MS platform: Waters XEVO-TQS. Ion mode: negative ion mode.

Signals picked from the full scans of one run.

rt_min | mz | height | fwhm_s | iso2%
0.62 | 339.045 | 1.3e8 | 8 | -
0.62 | 339.173 | 1.3e8 | 11 | -
0.62 | 339.237 | 1.3e8 | 8 | -
0.62 | 339.301 | 1.3e8 | 8 | -
0.62 | 339.109 | 1.3e8 | 8 | -
0.62 | 338.981 | 1.3e8 | 11 | -
0.62 | 338.917 | 1.3e8 | 8 | -
0.62 | 339.365 | 1.3e8 | 8 | -
0.62 | 338.853 | 1.3e8 | 11 | -
0.62 | 338.725 | 1.3e8 | 8 | -
0.62 | 338.789 | 1.3e8 | 11 | -
0.62 | 339.429 | 1.3e8 | 11 | -
0.62 | 325.025 | 1.3e8 | 13 | -
0.62 | 338.661 | 1.3e8 | 13 | -
0.62 | 325.089 | 1.2e8 | 13 | -
0.62 | 325.153 | 1.2e8 | 13 | -
0.62 | 325.217 | 1.2e8 | 13 | -
0.62 | 339.493 | 1.1e8 | 16 | -
0.62 | 324.961 | 1.1e8 | 11 | -
0.62 | 338.597 | 1.0e8 | 11 | -
0.62 | 325.281 | 1.0e8 | 13 | -
0.62 | 324.769 | 1.0e8 | 13 | -
0.62 | 324.833 | 1.0e8 | 13 | -
0.62 | 324.705 | 1.0e8 | 16 | -
0.62 | 325.345 | 1.0e8 | 13 | -
0.62 | 223.044 | 1.0e8 | 21 | -
0.62 | 324.897 | 9.8e7 | 13 | -
0.62 | 324.641 | 8.7e7 | 16 | -
0.62 | 325.409 | 8.2e7 | 13 | -
0.62 | 223.237 | 6.7e7 | 18 | -
0.62 | 325.473 | 6.6e7 | 13 | -
0.62 | 338.533 | 6.3e7 | 13 | -
0.62 | 223.301 | 6.1e7 | 13 | -
0.62 | 223.365 | 3.6e7 | 13 | -
0.62 | 223.877 | 2.7e7 | 18 | -
0.62 | 223.685 | 2.6e7 | 18 | -
0.62 | 223.941 | 2.5e7 | 16 | -
0.62 | 223.429 | 2.5e7 | 16 | -
0.62 | 223.749 | 2.5e7 | 18 | -
0.62 | 224.005 | 2.4e7 | 16 | -
0.62 | 224.069 | 2.4e7 | 16 | -
0.62 | 298.970 | 2.3e7 | 21 | -
0.62 | 298.778 | 2.3e7 | 18 | -
0.62 | 224.133 | 2.3e7 | 16 | -
0.62 | 298.714 | 2.2e7 | 13 | -
0.62 | 298.906 | 2.2e7 | 16 | -
0.62 | 298.586 | 2.1e7 | 13 | -
0.62 | 223.493 | 2.0e7 | 16 | -
0.62 | 223.557 | 2.0e7 | 21 | -
0.62 | 298.650 | 1.9e7 | 21 | -
0.62 | 225.285 | 1.2e7 | 21 | -
0.66 | 223.813 | 3.0e7 | 18 | -
0.66 | 223.621 | 2.3e7 | 18 | -
0.66 | 299.034 | 2.3e7 | 18 | -
0.66 | 299.162 | 2.2e7 | 18 | -
0.66 | 298.842 | 2.1e7 | 21 | -
0.66 | 299.098 | 2.1e7 | 16 | -
0.66 | 451.070 | 1.8e7 | 11 | -
0.66 | 299.290 | 1.8e7 | 11 | -
0.66 | 299.226 | 1.8e7 | 13 | -
0.66 | 225.733 | 1.4e7 | 21 | -
0.70 | 283.478 | 1.3e8 | 13 | -
0.70 | 283.542 | 1.3e8 | 13 | -
0.70 | 283.606 | 1.3e8 | 16 | -
0.70 | 283.670 | 1.3e8 | 16 | -
0.70 | 282.838 | 1.3e8 | 25 | -
0.70 | 282.710 | 1.3e8 | 16 | -
0.70 | 282.646 | 1.3e8 | 11 | -
0.70 | 283.990 | 1.2e8 | 16 | -
0.70 | 284.310 | 1.2e8 | 16 | -
0.70 | 283.926 | 1.2e8 | 16 | -
0.70 | 283.862 | 1.1e8 | 16 | -
0.70 | 284.374 | 1.0e8 | 16 | -
0.70 | 284.438 | 1.0e8 | 16 | -
0.70 | 284.502 | 8.6e7 | 16 | -
0.70 | 241.098 | 6.1e7 | 18 | -
0.70 | 241.290 | 5.9e7 | 13 | -
0.70 | 241.034 | 5.6e7 | 13 | -
0.70 | 240.906 | 5.4e7 | 21 | -
0.70 | 240.842 | 5.0e7 | 13 | -
0.70 | 240.970 | 4.9e7 | 13 | -
0.70 | 240.778 | 4.0e7 | 13 | -
0.70 | 338.468 | 2.2e7 | 21 | -
0.75 | 255.246 | 1.3e8 | 25 | -
0.75 | 255.182 | 1.3e8 | 25 | -
0.75 | 255.118 | 1.3e8 | 25 | -
0.75 | 255.054 | 1.3e8 | 25 | -
0.75 | 254.990 | 1.3e8 | 25 | -
0.75 | 254.926 | 1.3e8 | 25 | -
0.75 | 254.862 | 1.3e8 | 22 | -
0.75 | 254.798 | 1.3e8 | 22 | -
0.75 | 254.734 | 1.3e8 | 22 | -
0.75 | 254.670 | 1.3e8 | 25 | -
0.75 | 254.606 | 1.3e8 | 25 | -
0.75 | 255.310 | 1.3e8 | 25 | -
0.75 | 283.030 | 1.3e8 | 22 | -
0.75 | 283.094 | 1.3e8 | 13 | -
0.75 | 283.158 | 1.3e8 | 22 | -
0.75 | 283.222 | 1.3e8 | 22 | -
0.75 | 283.286 | 1.3e8 | 22 | -
0.75 | 283.350 | 1.3e8 | 22 | -
0.75 | 283.414 | 1.3e8 | 22 | -
0.75 | 255.374 | 1.3e8 | 22 | -
0.75 | 282.902 | 1.3e8 | 22 | -
0.75 | 282.774 | 1.3e8 | 25 | -
0.75 | 256.078 | 1.3e8 | 21 | -
0.75 | 255.566 | 1.3e8 | 25 | -
0.75 | 255.502 | 1.3e8 | 25 | -
0.75 | 255.438 | 1.3e8 | 22 | -
0.75 | 282.966 | 1.3e8 | 22 | -
0.75 | 217.027 | 4.2e7 | 20 | -
0.75 | 216.642 | 4.1e7 | 22 | -
0.75 | 217.155 | 3.8e7 | 25 | -
0.75 | 217.091 | 3.7e7 | 25 | -
0.75 | 216.578 | 3.6e7 | 25 | -
0.75 | 214.722 | 3.4e7 | 18 | -
0.75 | 214.786 | 3.1e7 | 21 | -
0.75 | 214.850 | 2.9e7 | 25 | -
0.75 | 212.801 | 2.8e7 | 21 | -
0.75 | 212.673 | 2.7e7 | 18 | -
0.75 | 212.929 | 2.6e7 | 21 | -
0.75 | 212.481 | 2.6e7 | 18 | -
0.75 | 212.865 | 2.5e7 | 25 | -
0.75 | 212.737 | 2.4e7 | 25 | -
0.75 | 212.609 | 2.4e7 | 33 | -
0.75 | 214.466 | 2.3e7 | 25 | -
0.75 | 212.993 | 2.3e7 | 27 | -
0.75 | 212.545 | 2.1e7 | 21 | -
0.75 | 213.057 | 2.0e7 | 35 | -
0.75 | 213.121 | 1.7e7 | 38 | -
0.79 | 216.707 | 3.8e7 | 20 | -
0.79 | 214.978 | 3.0e7 | 21 | -
0.79 | 214.530 | 2.8e7 | 24 | -
0.79 | 214.658 | 2.6e7 | 21 | -
0.79 | 215.106 | 2.2e7 | 21 | -
0.79 | 214.402 | 1.9e7 | 41 | -
0.79 | 212.417 | 1.8e7 | 25 | -
0.79 | 214.338 | 1.6e7 | 25 | -
0.79 | 214.274 | 1.5e7 | 14 | -
0.79 | 140.713 | 1.4e7 | 62 | -
0.79 | 203.390 | 1.1e7 | 54 | -
0.79 | 123.427 | 1.0e7 | 85 | -
0.79 | 314.847 | 9.3e6 | 17 | -
0.88 | 179.126 | 2.0e7 | 56 | -
0.88 | 203.902 | 2.0e7 | 54 | -
0.88 | 203.966 | 2.0e7 | 41 | -
0.88 | 178.870 | 2.0e7 | 62 | -
0.88 | 205.951 | 1.9e7 | 41 | -
0.88 | 203.774 | 1.9e7 | 49 | -
0.88 | 205.887 | 1.9e7 | 38 | -
0.88 | 179.254 | 1.9e7 | 62 | -
0.88 | 178.742 | 1.8e7 | 56 | -
0.88 | 205.759 | 1.8e7 | 54 | -
0.88 | 205.631 | 1.8e7 | 51 | -
0.88 | 178.806 | 1.8e7 | 62 | -
0.88 | 205.567 | 1.8e7 | 51 | -
0.88 | 206.015 | 1.7e7 | 51 | -
0.88 | 205.695 | 1.7e7 | 35 | -
0.88 | 179.318 | 1.4e7 | 56 | -
0.88 | 312.542 | 1.4e7 | 35 | -
0.88 | 204.095 | 1.4e7 | 51 | -
0.88 | 150.957 | 1.2e7 | 56 | -
0.88 | 150.829 | 1.2e7 | 17 | -
0.88 | 140.521 | 1.1e7 | 62 | -
0.88 | 150.765 | 1.1e7 | 54 | -
0.88 | 203.326 | 1.0e7 | 35 | -
0.88 | 205.311 | 8.4e6 | 38 | -
0.88 | 314.782 | 8.3e6 | 17 | -
0.92 | 325.089 | 6.2e7 | 12 | -
0.92 | 310.877 | 6.0e7 | 12 | -
0.92 | 325.281 | 6.0e7 | 12 | -
0.92 | 311.198 | 5.9e7 | 12 | -
0.92 | 325.217 | 5.8e7 | 12 | -
0.92 | 324.769 | 5.8e7 | 12 | -
0.92 | 311.262 | 5.7e7 | 12 | -
0.92 | 325.153 | 5.7e7 | 12 | -
0.92 | 62.155 | 5.7e7 | 12 | -
0.92 | 311.133 | 5.7e7 | 12 | -
0.92 | 325.025 | 5.5e7 | 12 | -
0.92 | 61.835 | 5.4e7 | 9 | -
0.92 | 310.813 | 5.4e7 | 12 | -
0.92 | 62.027 | 5.4e7 | 9 | -
0.92 | 61.899 | 5.3e7 | 9 | -
0.92 | 311.070 | 5.3e7 | 12 | -
0.92 | 310.941 | 5.3e7 | 12 | -
0.92 | 310.749 | 5.2e7 | 12 | -
0.92 | 324.833 | 5.2e7 | 12 | -
0.92 | 311.326 | 5.2e7 | 12 | -
0.92 | 62.091 | 5.1e7 | 9 | -
0.92 | 325.345 | 5.0e7 | 12 | -
0.92 | 324.897 | 5.0e7 | 12 | -
0.92 | 324.961 | 5.0e7 | 12 | -
0.92 | 325.409 | 4.9e7 | 12 | -
0.92 | 311.005 | 4.9e7 | 12 | -
0.92 | 61.771 | 4.7e7 | 9 | -
0.92 | 324.641 | 4.7e7 | 12 | -
0.92 | 310.685 | 4.6e7 | 12 | -
0.92 | 61.643 | 4.5e7 | 9 | -
0.92 | 61.707 | 4.2e7 | 9 | -
0.92 | 324.705 | 4.2e7 | 12 | -
